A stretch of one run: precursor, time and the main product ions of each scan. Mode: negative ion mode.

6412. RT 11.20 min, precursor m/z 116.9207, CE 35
73.0291 : 4
99.9255 : 100
100.9257 : 7

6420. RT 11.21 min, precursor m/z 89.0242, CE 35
55.2174 : 3
89.0241 : 100

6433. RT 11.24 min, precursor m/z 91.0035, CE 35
50.6871 : 96
68.6180 : 99
76.3183 : 100
80.4292 : 98
84.5291 : 87

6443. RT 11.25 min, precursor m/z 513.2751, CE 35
57.0303 : 2
61.9881 : 4
62.9638 : 90
78.9587 : 100
80.9744 : 63
101.0604 : 2
151.0160 : 2
167.0115 : 5
181.0273 : 3
197.0220 : 6
198.9444 : 1
198.9656 : 1
333.2575 : 2
349.2508 : 7
397.3116 : 2
419.2928 : 16
449.3035 : 17
513.2751 : 64

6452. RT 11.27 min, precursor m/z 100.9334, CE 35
59.0228 : 10
61.0489 : 11
76.0188 : 11
79.0994 : 10
83.9307 : 45
100.9334 : 100

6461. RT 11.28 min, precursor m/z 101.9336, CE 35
71.9222 : 92
94.1317 : 85
99.9252 : 100

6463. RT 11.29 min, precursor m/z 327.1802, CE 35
58.0701 : 2
68.0272 : 1
89.0241 : 2
103.0643 : 2
114.0772 : 1
147.1710 : 1
166.9570 : 1
183.0118 : 5
184.0153 : 6
185.0076 : 23
185.0164 : 4
186.0149 : 2
246.2573 : 2
269.2910 : 1
281.2484 : 100
327.1809 : 32

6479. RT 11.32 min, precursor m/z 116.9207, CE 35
57.0687 : 1
70.0663 : 1
72.9650 : 1
73.0292 : 8
79.0682 : 1
83.0242 : 1
89.0239 : 1
99.9255 : 100
100.9257 : 9

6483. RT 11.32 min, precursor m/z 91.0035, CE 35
58.7395 : 83
60.1432 : 98
62.1935 : 100
62.4157 : 82
64.5073 : 77
80.2351 : 87
80.2466 : 90
82.2344 : 73
83.9990 : 95
87.2777 : 79

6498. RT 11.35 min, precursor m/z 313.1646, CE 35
57.9648 : 6
75.0084 : 15
149.9546 : 7
149.9712 : 7
149.9795 : 16
149.9872 : 15
149.9959 : 14
150.0043 : 9
155.0405 : 6
183.0120 : 20
184.0156 : 23
185.0078 : 93
185.0168 : 15
186.0154 : 13
199.0228 : 9
313.1616 : 100

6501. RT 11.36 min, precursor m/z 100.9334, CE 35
67.0239 : 12
83.9306 : 52
100.9333 : 100

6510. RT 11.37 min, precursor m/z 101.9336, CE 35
57.3845 : 57
60.1785 : 55
63.8502 : 53
73.7294 : 64
76.6205 : 52
101.9334 : 100

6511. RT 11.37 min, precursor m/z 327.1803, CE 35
89.0240 : 5
135.9276 : 4
183.0117 : 19
184.0146 : 12
185.0075 : 59
281.2483 : 100
327.1813 : 86

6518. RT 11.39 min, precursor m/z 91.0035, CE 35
50.4566 : 100
52.0165 : 96
62.0253 : 90
67.6656 : 95
76.8193 : 90

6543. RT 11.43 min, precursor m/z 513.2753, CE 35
57.0303 : 2
62.9638 : 100
74.0206 : 2
78.9587 : 94
80.9744 : 64
88.0463 : 2
105.9753 : 2
167.0112 : 3
181.0269 : 4
197.0218 : 6
215.8999 : 2
243.8809 : 2
277.7610 : 3
349.2509 : 6
383.2017 : 3
419.2940 : 18
449.3045 : 11
513.2747 : 67

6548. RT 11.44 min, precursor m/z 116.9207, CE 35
59.0135 : 1
71.0500 : 1
73.0024 : 1
73.0293 : 8
99.9255 : 100
100.9255 : 8

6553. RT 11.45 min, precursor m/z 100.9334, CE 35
51.3098 : 15
82.6067 : 12
83.9306 : 39
95.5032 : 13
100.9333 : 100

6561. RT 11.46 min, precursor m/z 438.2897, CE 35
78.9587 : 100
80.9630 : 14
120.0972 : 1
122.0009 : 2
140.0114 : 26
141.0150 : 3
142.0157 : 6
152.9954 : 4
196.0378 : 17
197.0412 : 8
198.0420 : 8
239.2383 : 9
240.2410 : 10
241.2445 : 9
256.2360 : 1
303.8315 : 1
377.2356 : 2
438.2889 : 46

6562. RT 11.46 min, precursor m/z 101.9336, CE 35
53.6256 : 77
63.2528 : 83
83.8594 : 98
90.4795 : 100

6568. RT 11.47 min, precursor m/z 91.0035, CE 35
56.8626 : 91
59.2788 : 83
62.4679 : 95
74.5646 : 92
78.3732 : 100

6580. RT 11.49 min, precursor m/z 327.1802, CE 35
52.0592 : 5
59.9421 : 6
62.9264 : 5
64.0950 : 5
79.9570 : 5
115.8656 : 6
116.9282 : 7
125.0890 : 6
167.1667 : 5
183.0117 : 26
184.0152 : 17
185.0076 : 79
185.0167 : 11
186.0155 : 9
281.2482 : 72
299.2589 : 96
311.8901 : 6
327.1813 : 100

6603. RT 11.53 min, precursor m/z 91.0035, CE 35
55.9857 : 86
59.6056 : 100

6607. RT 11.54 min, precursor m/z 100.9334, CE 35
67.8911 : 11
83.9306 : 45
100.9333 : 100

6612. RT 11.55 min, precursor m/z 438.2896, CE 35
78.9587 : 100
80.9630 : 5
96.9692 : 1
122.0013 : 1
140.0114 : 30
142.0159 : 2
152.9959 : 2
196.0377 : 5
197.0415 : 4
198.0429 : 3
239.2382 : 2
240.2418 : 3
241.2447 : 3
340.2044 : 1
377.2461 : 8

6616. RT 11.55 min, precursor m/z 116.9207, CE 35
61.9869 : 1
66.0927 : 1
71.0501 : 1
72.0054 : 1
72.9649 : 1
73.0292 : 6
80.8925 : 1
89.0241 : 1
99.9255 : 100
100.9256 : 8
105.0438 : 1

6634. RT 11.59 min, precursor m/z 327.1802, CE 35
122.0078 : 5
149.9676 : 7
149.9760 : 9
149.9847 : 11
149.9938 : 9
150.0026 : 9
150.0105 : 5
170.1955 : 5
171.9557 : 5
183.0118 : 24
184.0154 : 23
185.0076 : 68
185.0160 : 10
272.7452 : 5
281.2484 : 56
299.2587 : 71
327.1815 : 100

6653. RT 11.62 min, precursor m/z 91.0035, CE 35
53.9664 : 99
54.2797 : 86
57.1082 : 85
59.1612 : 96
64.6474 : 96
65.3129 : 92
67.6174 : 97
69.8666 : 95
85.2633 : 93
88.6465 : 100

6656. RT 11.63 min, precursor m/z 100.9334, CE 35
53.0304 : 13
54.0384 : 11
57.9847 : 11
59.0038 : 13
83.9305 : 51
85.9778 : 11
100.9333 : 100

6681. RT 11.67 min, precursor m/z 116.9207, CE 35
73.0292 : 2
89.0241 : 1
99.9255 : 100
100.9256 : 7

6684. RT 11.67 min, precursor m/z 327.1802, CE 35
66.0220 : 5
102.9483 : 5
153.8362 : 5
183.0118 : 21
184.0154 : 21
185.0076 : 64
185.0164 : 10
186.0153 : 5
228.0817 : 5
272.1042 : 5
281.2482 : 46
299.2596 : 26
311.0289 : 5
327.1813 : 100

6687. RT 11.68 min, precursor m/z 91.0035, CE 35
53.1230 : 82
53.6488 : 100
53.9906 : 88
62.1481 : 80
64.6189 : 76
75.9645 : 95
78.5760 : 88

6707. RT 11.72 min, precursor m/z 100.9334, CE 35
83.9305 : 42
94.0278 : 7
100.9334 : 100

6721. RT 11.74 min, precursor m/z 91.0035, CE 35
56.1170 : 100
68.1325 : 99

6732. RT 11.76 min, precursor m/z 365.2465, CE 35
57.0663 : 12
64.9149 : 11
80.9650 : 56
96.9597 : 13
105.1098 : 12
183.0119 : 22
213.9142 : 14
216.0315 : 12
257.2174 : 15
297.1525 : 100

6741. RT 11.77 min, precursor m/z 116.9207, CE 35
73.0293 : 2
89.0242 : 2
99.9255 : 100
100.9256 : 7

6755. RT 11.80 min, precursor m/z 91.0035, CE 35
53.4512 : 94
57.6486 : 100
57.7621 : 91
64.9457 : 92
67.1381 : 83
78.3282 : 90
82.1152 : 98

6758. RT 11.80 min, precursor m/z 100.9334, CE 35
52.9249 : 6
83.9305 : 43
100.9333 : 100

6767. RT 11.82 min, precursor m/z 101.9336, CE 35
69.9982 : 42
99.9254 : 100
101.9333 : 68

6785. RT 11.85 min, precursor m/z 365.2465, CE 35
55.0259 : 9
80.9649 : 44
222.1883 : 13
255.2223 : 11
294.1305 : 9
297.1522 : 100

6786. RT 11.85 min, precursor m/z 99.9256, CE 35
60.2333 : 45
63.1171 : 46
72.9285 : 41
87.3035 : 39
90.4210 : 47
92.3113 : 46
99.9253 : 100

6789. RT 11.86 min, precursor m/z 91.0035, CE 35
53.4233 : 100
81.7554 : 96

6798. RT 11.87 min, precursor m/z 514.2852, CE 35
62.9638 : 19
78.9587 : 20
80.9744 : 14
174.9558 : 5
207.2477 : 2
210.8484 : 2
311.1696 : 3
390.9246 : 2
439.2085 : 2
514.2834 : 100

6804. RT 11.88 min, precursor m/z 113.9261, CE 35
57.9755 : 4
68.9954 : 100
84.9904 : 7
97.0710 : 5
97.9311 : 25
113.9260 : 16

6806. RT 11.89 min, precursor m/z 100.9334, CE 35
53.9364 : 4
64.9839 : 5
83.9306 : 39
100.9333 : 100

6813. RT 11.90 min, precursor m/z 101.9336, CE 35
54.0299 : 33
65.0363 : 44
83.9306 : 82
99.9255 : 39
101.9336 : 100

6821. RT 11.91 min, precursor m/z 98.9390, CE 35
55.0923 : 95
56.8520 : 96
62.8056 : 100
94.5431 : 87

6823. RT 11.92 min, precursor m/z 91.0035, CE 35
59.8398 : 82
60.7407 : 79
66.9000 : 100
68.8210 : 89
83.4001 : 88
89.2690 : 84

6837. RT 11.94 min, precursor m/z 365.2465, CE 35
55.0849 : 9
80.9648 : 22
116.9282 : 9
183.0116 : 15
250.0164 : 10
256.2244 : 9
297.1522 : 100
298.1561 : 15

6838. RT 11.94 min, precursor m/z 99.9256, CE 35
55.3561 : 24
56.1935 : 24
63.3690 : 36
72.7409 : 25
86.2079 : 28
97.0551 : 25
99.9255 : 100

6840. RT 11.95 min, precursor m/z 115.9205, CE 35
83.9305 : 2
97.9310 : 2
99.9255 : 100
115.9203 : 85

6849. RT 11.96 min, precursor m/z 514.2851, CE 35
58.0782 : 3
62.9638 : 15
78.9588 : 15
80.9744 : 9
100.0743 : 2
108.8653 : 2
117.8835 : 2
143.1383 : 2
160.0815 : 2
161.8429 : 2
174.9558 : 14
242.9435 : 7
256.0997 : 2
311.1676 : 3
420.2946 : 3
514.2834 : 100

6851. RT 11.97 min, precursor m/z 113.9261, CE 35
58.9557 : 4
68.9955 : 100
69.9989 : 4
80.9211 : 4
89.8632 : 4
97.9310 : 15
113.9260 : 14

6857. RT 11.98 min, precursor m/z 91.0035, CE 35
52.1119 : 91
53.4851 : 79
54.4097 : 83
54.7603 : 100
61.7470 : 90
61.7764 : 82
64.3836 : 83
64.9369 : 89
67.9169 : 93
82.3923 : 84

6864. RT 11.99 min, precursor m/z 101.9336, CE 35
51.9311 : 36
83.9305 : 100
99.9256 : 76
101.9334 : 44

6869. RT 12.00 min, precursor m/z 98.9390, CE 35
51.3027 : 85
52.1264 : 88
59.5342 : 94
66.0278 : 100

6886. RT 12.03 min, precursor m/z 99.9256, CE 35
51.0628 : 24
54.9079 : 24
76.8796 : 23
99.9255 : 100

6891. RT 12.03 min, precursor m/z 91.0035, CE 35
50.6795 : 78
62.4437 : 85
70.1316 : 100

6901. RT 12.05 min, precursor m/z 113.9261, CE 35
57.9111 : 5
60.0218 : 4
68.9954 : 100
97.9309 : 21
113.9259 : 18

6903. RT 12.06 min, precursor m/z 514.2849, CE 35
51.0643 : 4
62.9638 : 9
66.8846 : 3
78.9587 : 10
80.9745 : 9
146.9607 : 9
152.9957 : 5
174.9556 : 41
178.1431 : 4
188.9151 : 3
242.9435 : 13
283.0118 : 3
339.9394 : 4
352.3671 : 4
514.2840 : 100

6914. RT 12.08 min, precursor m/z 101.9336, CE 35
56.9048 : 43
72.0691 : 50
83.9305 : 91
90.9960 : 42
100.1395 : 46
101.9334 : 100

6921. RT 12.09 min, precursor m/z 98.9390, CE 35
56.9131 : 96
71.9248 : 98
87.9961 : 100

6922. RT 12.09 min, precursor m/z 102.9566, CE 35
53.1352 : 97
59.1301 : 95
59.2304 : 97
63.9335 : 97
65.7734 : 100
81.1354 : 98

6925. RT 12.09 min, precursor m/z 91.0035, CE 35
64.8999 : 88
69.2355 : 87
69.6961 : 84
73.9641 : 100

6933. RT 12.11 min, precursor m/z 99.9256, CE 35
50.3207 : 32
50.4345 : 31
53.6182 : 29
56.2168 : 33
58.3607 : 36
75.4142 : 32
80.7172 : 31
88.3535 : 28
95.2251 : 31
99.9256 : 100

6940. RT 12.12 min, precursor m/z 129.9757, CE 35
61.9880 : 100
76.9909 : 1
88.0401 : 4
94.9545 : 1
94.9580 : 1
98.9389 : 5
99.9255 : 2
100.9333 : 19

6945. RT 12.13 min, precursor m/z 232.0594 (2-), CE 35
79.9570 : 28
80.9649 : 5
96.9598 : 100
97.9463 : 2
99.9253 : 2
129.9362 : 3
136.9320 : 10
157.9307 : 2
164.9269 : 7
173.5416 : 6
175.9420 : 2
187.9415 : 2
232.0590 : 3
257.1908 : 3
259.1021 : 2
311.1692 : 2
367.1582 : 11
368.1606 : 3

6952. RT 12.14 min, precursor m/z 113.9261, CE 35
68.9955 : 100
77.8868 : 4
79.0503 : 5
83.1127 : 4
85.8949 : 5
97.0028 : 4
97.9309 : 23
113.9260 : 16

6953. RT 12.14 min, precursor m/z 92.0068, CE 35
53.5604 : 94
56.1692 : 100
60.1380 : 83
87.3795 : 83

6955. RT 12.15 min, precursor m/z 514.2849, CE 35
78.9588 : 7
111.1370 : 6
140.8647 : 7
146.9611 : 10
174.9558 : 89
184.1876 : 6
242.9431 : 30
302.0456 : 6
353.3670 : 7
358.4441 : 6
514.2842 : 100

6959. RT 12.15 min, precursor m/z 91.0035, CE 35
50.1859 : 82
57.2614 : 99
59.4501 : 99
74.5653 : 100
78.9230 : 83
82.1980 : 77
88.6246 : 88

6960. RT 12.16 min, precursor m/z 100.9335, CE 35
83.9305 : 48
97.8621 : 8
100.9333 : 100

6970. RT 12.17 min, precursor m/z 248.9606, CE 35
79.9570 : 6
92.9196 : 4
96.9599 : 9
112.9853 : 100
114.9096 : 4
211.9040 : 4

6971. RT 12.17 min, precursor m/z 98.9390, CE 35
52.5743 : 82
53.0030 : 79
57.2838 : 80
60.5534 : 84
61.4333 : 85
62.8054 : 84
65.4689 : 78
65.5278 : 81
71.8797 : 100
87.2643 : 91
87.3358 : 97

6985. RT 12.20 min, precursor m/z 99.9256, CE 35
60.1665 : 27
86.4882 : 26
99.9255 : 100

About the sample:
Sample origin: Homo sapiens
Mass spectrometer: Thermo Fusion Tribrid Orbitrap
Preparation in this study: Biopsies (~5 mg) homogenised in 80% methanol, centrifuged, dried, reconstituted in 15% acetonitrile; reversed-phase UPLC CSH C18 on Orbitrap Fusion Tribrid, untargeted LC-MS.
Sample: treatment: none (non-IBD control); clinical group: non-IBD control; material: colon biopsy; factor: Control; sample source: Biopsy
Dataset: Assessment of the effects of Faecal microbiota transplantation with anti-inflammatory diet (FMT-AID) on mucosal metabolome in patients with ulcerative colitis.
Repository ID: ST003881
